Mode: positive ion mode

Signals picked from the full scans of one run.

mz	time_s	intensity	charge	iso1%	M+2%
390.298	1020	3.6e1	-	-	-
226.179	1020	3.6e1	-	-	-
336.321	1020	3.4e1	-	-	-
296.297	1020	3.3e1	-	-	-
623.616	1020	3.2e1	-	-	-
643.587	1020	3.2e1	-	-	-
1899.174	1020	2.9e1	-	-	-
1128.497	1020	2.5e1	-	-	-
376.326	1021	6.9e1	-	-	-
569.456	1021	2.7e1	-	-	-
248.161	1021	2.2e1	-	-	-
629.568	1021	3.4e1	-	-	-
982.627	1021	2.6e1	-	-	-
1066.576	1022	6.7e1	-	-	-
1095.534	1022	3.7e1	1	62	-
1066.558	1022	6.2e1	1	70	-
554.562	1022	5.4e1	-	-	-
679.679	1022	3.5e1	-	-	-
869.463	1022	2.1e1	-	-	-
928.557	1023	6.5e1	-	-	-
562.532	1023	5.0e1	-	-	-
591.563	1023	4.9e1	-	-	-
704.695	1023	4.5e1	-	-	-
691.684	1023	4.4e1	-	-	-
631.584	1023	4.4e1	-	-	-
556.572	1023	3.9e1	-	-	-
910.493	1023	2.9e1	-	-	-
625.646	1023	2.9e1	-	-	-
215.127	1023	2.7e1	-	-	-
1163.525	1023	2.3e1	-	-	-
129.992	1023	2.3e1	-	-	-
582.594	1023	7.2e1	-	-	-
915.456	1023	6.1e1	-	-	-
887.452	1023	3.1e1	-	-	-
1024.663	1023	3.0e1	-	-	-
639.663	1023	2.8e1	-	-	-
575.405	1023	2.4e1	-	-	-
648.639	1024	8.4e1	-	-	-
574.520	1024	4.2e1	-	-	-
888.504	1024	4.2e1	-	-	-
